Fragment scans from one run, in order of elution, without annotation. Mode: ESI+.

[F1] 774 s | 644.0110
**top** 602.0364
**high** 603.0065; 373.8492; 582.0114; 368.1105; 573.6643; 351.9750; 415.2951; 639.9857; 541.9507; 519.0095; 472.7719
**mid** 619.9354; 368.9828; 402.9870; 403.7002; 601.9629; 615.9596; 622.0532; 500.8408; 522.9840; 620.5195

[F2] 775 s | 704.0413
**top** 644.0090
**mid** 645.0239; 356.9590; 622.0346; 564.3516; 620.9767; 641.3650; 602.0068; 312.9530; 432.7210; 340.0234; 535.9478; 569.9310; 246.8576; 327.9591; 523.3711; 458.0090; 645.0758; 433.8123; 378.7689; 366.6671; 519.7860; 687.1819; 505.7478; 361.0226; 697.9426

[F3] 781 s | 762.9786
**top** 677.9694
**high** 602.0251; 695.9863
**mid** 721.9626; 721.9294; 678.9578; 603.0327; 539.9782; 739.9786; 604.0178; 540.0182; 701.9473; 415.7465; 745.6691; 677.7752; 635.9526; 697.0151; 613.9405; 259.0403; 502.0501; 740.9996; 604.6224; 686.0154; 637.9247; 722.9592; 526.0905; 414.9599; 538.0165

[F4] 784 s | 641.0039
**top** 602.0247; 603.0372
**high** 248.9750
**mid** 428.8562; 602.1135; 519.9885; 604.0516; 309.9911; 322.8633; 622.0428; 292.9611; 504.6000; 621.9495; 556.7208; 601.9626; 582.1124; 619.9505

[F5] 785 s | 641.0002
**top** 602.0311
**high** 517.9957; 603.0106; 534.7315; 582.0037; 435.6921
**mid** 393.9732; 602.1632; 604.0312; 224.0276; 415.0966; 542.0028; 351.9513; 518.0868; 435.9884; 521.0181; 582.0359; 417.6638; 440.3793; 497.2389; 602.9671; 641.0016; 319.9933; 368.9018; 618.8870; 637.9615; 234.9597; 314.9324

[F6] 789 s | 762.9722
**top** 721.9370; 695.9614; 677.9290
**high** 739.9641; 678.9636; 677.8793; 740.9450
**mid** 582.9882; 601.9784; 485.9132; 676.9462; 719.9488; 205.0367; 461.8075; 669.9891; 417.0183; 539.9561; 675.8817; 686.9561; 539.9028; 695.8223; 657.9349; 693.9417; 722.9266; 414.9883; 405.8702; 582.0046; 519.9852

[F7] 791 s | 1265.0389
**top** 644.0153
**mid** 351.0117; 175.0311; 595.7999; 667.1453; 643.8235; 645.0222; 261.9225; 644.1346; 534.9919; 622.0418; 691.6055; 747.9432; 635.6557; 756.9898; 623.0620; 644.9770; 849.2953; 1078.3477; 1082.9192; 570.6119; 645.1705

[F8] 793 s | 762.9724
**top** 721.9571; 677.9751
**high** 695.9768; 602.0189; 477.9865; 678.9617; 456.0117; 602.0706; 696.0367; 739.9659
**mid** 740.0334; 722.9942; 739.9350; 540.1923; 675.9520; 693.9778; 419.9770; 722.0255; 622.0127; 478.2976; 740.9842; 141.1127; 621.9633; 678.2838; 440.0009; 526.6312; 140.0426; 540.0075

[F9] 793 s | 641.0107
**top** 602.0275
**high** 602.9893; 581.9949; 580.5375; 603.0462
**mid** 206.9708; 601.9676; 599.9537; 542.9919; 445.7093; 550.6771; 564.0017; 602.3821; 498.7754; 289.0764; 475.9532; 518.0076; 562.0389

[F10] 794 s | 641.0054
**top** 602.0201
**high** 272.0084; 602.9661
**mid** 230.8510; 541.9684; 138.9902; 619.9479; 294.9837; 352.0287; 594.7318; 543.5684; 540.0334; 517.8826; 615.9615

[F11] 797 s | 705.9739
**top** 644.0181
**high** 644.0919
**mid** 645.0004; 602.1411; 394.0266; 175.0313; 685.9716; 536.0374; 645.0975; 247.9212; 602.0276; 605.9936; 305.9102; 622.0947; 415.0286; 647.0889; 599.9911; 690.0930; 545.7396; 442.8106; 603.0076; 601.9822; 644.7061; 400.8685; 622.0539; 540.0079; 465.5327; 538.0068

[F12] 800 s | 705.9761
**top** 644.0184
**high** 705.9774; 602.0288; 602.0522
**mid** 622.0226; 604.0258; 685.9766; 494.7184; 537.9820; 645.0410; 603.0317; 122.0352; 686.9412; 695.9657; 457.0191; 601.9689; 582.0764; 639.9405; 493.9458; 309.9626; 543.6336; 645.9520; 644.0875; 400.8644; 543.5204; 378.8250; 520.7573; 665.9337

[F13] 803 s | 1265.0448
**top** 644.0155
**mid** 502.0431; 644.9942; 602.4951; 246.8718; 617.4355; 415.7778; 969.8892; 646.0057; 622.0107; 686.3804; 418.7062; 643.4955; 808.8624; 618.9560; 957.5253; 634.8477; 623.0309; 1111.5051; 1004.2271
**low** 564.7004

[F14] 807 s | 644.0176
**top** 644.0131
**mid** 602.0013; 582.0155; 517.9885; 202.9827; 266.9455; 457.9683; 388.7425; 309.9245; 561.2125; 397.9643; 602.0493; 603.0165; 398.9447; 605.0274; 602.0969; 553.0197; 500.0468; 435.9794; 455.9877; 520.0258; 501.9688; 540.0073; 562.1088; 621.9460; 601.9603; 310.9681
**low** 494.9617

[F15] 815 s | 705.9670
**top** 602.0231; 644.0193
**high** 622.0304
**mid** 645.0303; 601.9824; 602.0858; 582.0280; 685.9929; 621.7944; 247.9111; 471.2405; 374.9502; 502.8736; 571.7069; 539.9481; 644.1055; 622.0914; 677.9682; 574.8098; 604.0280; 617.9570; 646.1205; 644.9291; 604.0854; 677.8975; 636.4788; 688.7064; 619.1880

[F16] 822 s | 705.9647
**top** 644.0104
**mid** 645.0164; 602.0153; 622.0304; 685.9697; 313.2139; 524.1276; 646.0189; 337.1001; 646.1601; 397.0305; 641.5194; 393.2366; 274.9560; 582.0034; 433.1182; 703.9946; 643.9252
**low** 522.9024

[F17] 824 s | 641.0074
**top** 601.9971; 602.0453
**high** 280.9898; 602.1065; 637.9873; 597.9445
**mid** 288.9410; 482.8448; 405.0415; 603.0490; 177.9835; 621.8445; 533.7850; 538.0013; 435.9818; 529.2294; 301.9883; 456.0308; 539.9756; 371.9387; 582.0519; 416.8372; 585.3720; 616.2335; 502.6100

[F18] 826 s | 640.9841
**top** 602.0021; 602.0164; 601.9535
**high** 601.8984; 602.9934
**mid** 582.0354; 562.0358; 476.9836; 539.9774; 561.9376; 500.8531; 602.9346; 543.0081; 325.7758; 431.0095; 602.1138; 603.0564; 541.9503; 598.7310; 424.7385; 488.8483; 604.1570; 522.9669; 533.7014; 414.0175; 471.9226; 518.9760; 541.0179

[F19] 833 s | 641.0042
**top** 602.0169
**mid** 455.9766; 591.7854; 462.8579; 453.1718; 603.0137; 597.9164; 432.9475; 601.9643; 393.9318; 620.0232; 330.9906; 395.9594; 539.9705; 540.0165; 283.9046; 581.9817; 604.0185; 563.9634; 230.7965; 231.7475; 196.1848; 517.9644; 608.6910; 582.0231

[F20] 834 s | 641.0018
**top** 602.0154
**high** 582.0112
**mid** 314.8983; 497.9865; 541.8781; 435.9383; 540.0256; 229.9245; 619.9565; 621.0066; 320.9991; 518.9904; 476.9577; 413.7841; 622.0367; 639.0062; 603.0237; 637.0875; 247.9930; 461.0000; 534.7938

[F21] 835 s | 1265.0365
**top** 644.0155
**mid** 645.0119; 433.1045; 917.3051; 628.9482; 846.7341; 1188.8243; 494.2717; 1101.2593; 628.8511; 1051.6963; 561.6989; 597.7216; 624.7673; 938.8280; 1109.4722; 622.0272; 1023.8375; 1102.7365; 514.7555; 537.1429; 566.6454; 266.9185; 515.1166
**low** 645.4183; 1142.3630; 525.6458; 1031.9573

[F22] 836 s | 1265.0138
**top** 644.0202
**mid** 645.0532; 646.0080; 623.0540; 643.9630; 140.9788; 559.7954; 589.7486; 548.6416; 547.9131; 634.0230; 840.8939; 622.0141; 643.9351; 446.7661; 645.0007; 598.0257; 644.9731; 1108.7700; 540.7624; 648.8751; 580.5479
**low** 662.5940

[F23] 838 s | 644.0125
**top** 644.0184; 602.0211
**high** 602.0666
**mid** 207.9920; 640.9906; 600.9722; 639.9842; 583.0226; 289.9130; 311.1216; 392.0377; 247.9391; 456.9982; 639.9402; 622.0112; 456.0243; 600.0119; 517.9962; 637.9544; 435.9679; 508.9318; 460.4403; 620.0306; 338.8715; 494.2913; 376.9494; 296.9633; 519.9971

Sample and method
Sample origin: Trachymyrmex septentrionalis fungus garden (with Leucoagaricus fungus)
MS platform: maXis
Study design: Fungus gardens of the ant Trachymyrmex septentrionalis were collected from colonies at several sites and extracted with dichloromethane-methanol. The study is a survey of fungus garden chemistry by LC-MS/MS, with solvent blanks and standard mixes as controls.
This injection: health: healthy; latitude and longitude as deposited: 34.39 N, 79.00 W; material: fungus garden; setting: North Carolina (colony collection site); method: UPLC C18 reversed phase, maXis Q-TOF, ESI positive; extract: dichloromethane-methanol 2:1
Study: Fungus-growing T. septentrionalis Gardens Extracts LC-MS/MS
Keywords: Trachymyrmex septentrionalis
